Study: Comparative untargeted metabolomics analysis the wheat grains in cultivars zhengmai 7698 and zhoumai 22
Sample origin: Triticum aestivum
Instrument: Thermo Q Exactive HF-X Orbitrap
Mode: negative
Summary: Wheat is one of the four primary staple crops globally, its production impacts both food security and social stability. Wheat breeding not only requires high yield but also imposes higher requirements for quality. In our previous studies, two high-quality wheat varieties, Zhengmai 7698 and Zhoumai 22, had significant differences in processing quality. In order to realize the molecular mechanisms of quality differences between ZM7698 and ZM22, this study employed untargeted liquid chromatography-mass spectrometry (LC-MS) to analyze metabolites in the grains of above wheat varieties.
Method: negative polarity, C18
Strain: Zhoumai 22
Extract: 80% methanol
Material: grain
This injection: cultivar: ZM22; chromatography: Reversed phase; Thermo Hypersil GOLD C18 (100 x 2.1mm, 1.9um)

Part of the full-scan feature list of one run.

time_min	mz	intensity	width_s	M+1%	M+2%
1.40	519.1562	2.3e6	11	-	-
1.40	218.0664	2.0e6	9	-	-
1.40	209.0718	1.7e6	5	-	-
1.40	283.1034	1.7e6	4	-	-
1.40	125.7927	1.6e6	11	-	-
1.40	1197.3745	1.4e6	2	-	-
1.41	445.1195	7.5e6	7	-	-
1.41	850.2252	7.5e6	9	33	-
1.41	191.0097	7.2e6	9	-	-
1.41	111.9259	7.2e6	10	-	-
1.41	133.0192	7.0e6	14	-	-
1.41	1331.4346	6.7e6	9	56	34
1.41	133.0072	6.6e6	9	-	-
1.41	323.0284	6.5e6	20	-	-
1.41	132.9835	6.4e6	3	-	-
1.41	607.1718	6.4e6	6	23	-
1.41	740.2475	6.2e6	10	-	-
1.41	645.1888	5.5e6	11	35	-
1.41	648.1984	5.1e6	10	-	-
1.41	864.2481	4.5e6	10	-	-
1.41	623.2038	4.5e6	13	-	-
1.41	502.9438	4.1e6	3	-	-
1.41	111.9284	4.0e6	10	-	-
1.41	538.8974	3.8e6	3	-	-
1.41	112.0374	3.1e6	10	-	-
1.41	311.0985	3.1e6	3	-	-
1.41	647.2030	3.0e6	8	-	-
1.41	372.0937	2.8e6	8	-	-
1.41	812.2682	2.7e6	6	-	-
1.41	175.0239	2.7e6	6	-	-
1.41	331.0670	2.6e6	6	-	-
1.41	539.0622	2.4e6	3	-	-
1.41	548.9208	2.1e6	3	-	-
1.41	345.0492	2.1e6	3	-	-
1.41	693.2567	2.1e6	11	-	-
1.41	541.3653	2.0e6	5	-	-
1.41	129.9321	1.8e6	9	-	-
1.42	327.0931	7.3e6	10	-	-
1.42	272.0887	6.6e6	12	-	-
1.42	653.2149	5.6e6	14	28	108
1.42	873.2725	5.5e6	7	-	-
1.42	567.1603	4.4e6	8	-	-
1.42	533.1722	3.9e6	6	-	-
1.42	145.0131	3.9e6	8	-	-
1.42	1314.4257	3.4e6	11	-	-
1.42	300.9924	3.3e6	9	-	-
1.42	799.2737	3.1e6	10	-	-
1.42	144.0444	3.1e6	9	-	-
1.42	794.2574	2.9e6	8	-	-
1.42	693.2101	2.9e6	9	-	-
1.42	1172.3918	2.5e6	9	-	-
1.42	825.2526	2.3e6	11	-	-
1.42	875.2873	2.3e6	10	-	-
1.42	727.2144	2.1e6	9	-	-
1.42	666.2484	1.9e6	11	-	-
1.42	1065.8256	1.7e6	10	-	-
1.42	347.0592	1.6e6	6	-	-
1.42	137.2920	1.5e6	3	-	-
1.42	715.2411	1.5e6	8	-	-
1.43	635.2156	8.9e6	12	-	-
1.43	471.1354	5.9e6	11	-	-
1.43	461.1508	5.4e6	13	-	-
1.43	113.0231	4.7e6	13	-	-
1.43	1152.3744	4.3e6	10	58	-
1.43	230.0666	3.7e6	4	-	-
1.43	486.1464	3.3e6	12	-	-
1.43	707.2725	3.0e6	8	-	-
1.43	125.0232	2.6e6	11	-	-
1.43	636.1974	2.4e6	11	-	-
1.43	1475.4790	2.3e6	10	79	-
1.43	662.2104	2.2e6	12	-	-
1.43	611.1453	2.0e6	9	-	-
1.43	649.1822	1.7e6	3	-	-
1.43	522.1778	1.4e6	12	-	-
1.43	961.2880	1.4e6	11	-	-
1.44	589.1618	5.0e6	11	-	-
1.44	502.9628	3.8e6	4	-	-
1.44	137.0233	3.6e6	48	-	-
1.44	308.0721	3.1e6	13	-	-
1.44	189.0873	3.0e6	12	-	-
1.44	605.1576	2.6e6	12	-	-
1.44	187.0240	2.6e6	6	-	-
1.44	160.0605	2.4e6	10	-	-
1.44	548.9383	2.1e6	8	-	-
1.44	787.2533	2.0e6	8	-	-
1.44	759.2197	1.5e6	8	-	-
1.44	664.2301	1.3e6	5	-	-
1.45	133.0208	4.3e6	6	-	-
1.45	447.1357	4.0e6	10	-	-
1.45	341.1404	3.2e6	10	-	-
1.45	131.0338	2.3e6	14	-	-
1.45	723.2051	1.7e6	9	-	-
1.45	163.0602	1.6e6	9	-	-
1.46	142.0498	6.5e6	13	-	-
1.46	1313.4242	4.2e6	12	-	-
1.46	133.0010	4.1e6	9	-	-
1.46	119.0337	3.8e6	6	-	-
1.46	1026.2995	3.1e6	11	-	-
1.46	386.9765	2.1e6	9	-	-
1.46	723.1723	2.1e6	15	-	-
1.46	1308.9023	1.7e6	9	-	-
1.46	1315.4262	1.4e6	7	-	-
1.46	624.2063	1.3e6	9	-	-
1.47	132.9851	6.9e6	6	-	-
1.47	221.4920	5.0e6	12	-	-
1.47	341.2306	3.3e6	6	-	-
1.47	153.0546	2.3e6	8	-	-
1.47	116.0704	2.2e6	17	-	-
1.47	489.1456	1.8e6	10	-	-
1.47	197.0448	1.7e6	6	-	-
1.48	133.0179	9.3e6	11	-	-
1.48	341.1279	7.0e6	7	-	-
1.48	340.9926	5.1e6	7	-	-
1.48	241.0350	4.3e6	5	-	-
1.48	502.9537	4.0e6	7	-	-
1.48	341.0773	3.3e6	5	-	-
1.48	132.9332	2.8e6	5	-	-
1.48	133.0227	2.7e6	14	-	-
1.48	341.2186	2.5e6	9	-	-
1.48	340.7802	2.2e6	10	-	-
1.48	925.2429	1.9e6	15	-	-
1.48	539.3559	1.8e6	8	-	-
1.48	503.3593	1.8e6	9	-	-
1.48	313.1140	1.5e6	15	-	-
1.48	539.2142	1.5e6	4	-	-
1.48	540.9058	1.5e6	5	-	-
1.49	603.1433	6.4e6	16	-	-
1.49	690.2096	4.5e6	10	36	-
1.49	133.0250	3.5e6	16	-	-
1.49	417.1251	3.2e6	13	-	-
1.49	163.0239	2.1e6	14	-	-
1.49	341.1470	2.0e6	8	-	-
1.49	503.2307	1.8e6	5	-	-
1.49	341.1332	6.2e6	13	-	-
1.49	1056.3145	5.0e6	7	76	-
1.49	528.1567	3.5e6	9	-	-
1.49	477.1347	1.9e6	9	-	-
1.49	182.0450	1.5e6	10	-	-
1.49	172.0606	1.5e6	9	-	-
1.49	377.2146	1.5e6	6	-	-
1.49	608.1760	1.4e6	7	-	-
1.50	813.2366	4.0e6	7	50	-
1.50	804.2295	2.5e6	6	60	-
1.50	748.1008	2.1e6	6	-	-
1.50	1087.2947	1.7e6	11	-	-
1.50	387.2485	1.6e6	8	-	-
1.51	1105.3061	5.4e6	15	45	-
1.51	133.0069	5.2e6	7	-	-
1.51	894.2614	4.6e6	9	72	-
1.51	1029.3116	2.8e6	13	-	-
1.51	943.2542	2.5e6	13	-	-
1.51	1057.3163	2.3e6	7	-	-
1.51	1146.3457	2.0e6	5	-	-
1.51	737.2355	2.0e6	13	-	-
1.51	1227.3711	1.9e6	2	-	-
1.51	1137.3420	1.8e6	6	102	-
1.51	1308.3998	1.8e6	7	83	-
1.51	832.2278	1.5e6	14	-	-
1.52	975.2889	5.5e6	7	73	-
1.52	675.1386	3.9e6	17	33	-
1.52	1075.3176	1.8e6	13	-	-
1.53	431.1406	7.4e6	10	16	-
1.53	132.9854	5.5e6	4	-	-
1.53	309.1120	5.1e6	11	-	-
1.53	586.0473	1.3e6	8	-	-
1.54	133.0078	5.3e6	6	-	-
1.55	593.1935	5.2e6	13	28	-
1.55	221.4964	2.2e6	6	-	-
1.55	383.1193	1.7e6	10	-	-
1.56	439.0747	8.8e6	10	-	-
1.56	633.1283	3.1e6	22	-	-
1.56	1163.3329	2.6e6	12	-	-
1.56	561.1205	2.2e6	12	-	-
1.56	354.0609	2.2e6	8	-	-
1.56	513.0869	2.0e6	12	-	-
1.56	549.2174	1.6e6	11	-	-
1.56	572.1530	1.6e6	13	-	-
1.56	965.2291	1.3e6	12	-	-
1.57	525.1436	2.7e6	12	25	-
1.57	821.2180	2.6e6	14	46	-
1.57	607.1267	2.4e6	12	25	-
1.57	867.2591	1.6e6	11	39	-
1.57	498.1162	1.3e6	10	-	-
1.60	1127.2822	1.7e6	10	-	-
1.60	471.0763	1.4e6	10	-	-
1.61	119.0336	2.6e6	13	-	-
1.64	133.0084	7.8e6	6	-	-
1.64	409.0962	3.3e6	12	15	-
1.65	571.1492	7.7e6	13	-	-
1.65	455.1019	4.4e6	12	18	-
1.65	626.2015	3.0e6	5	26	-
1.65	913.2652	2.5e6	10	-	-
1.65	717.1706	2.5e6	14	28	-
1.65	671.2043	2.0e6	4	-	-
1.65	818.2627	1.5e6	15	-	-
1.65	341.0769	1.5e6	4	-	-
1.65	621.1874	1.3e6	14	-	-
1.66	340.9969	1.8e6	4	-	-
1.66	341.0703	1.5e6	10	-	-
1.66	133.0298	1.4e6	11	-	-
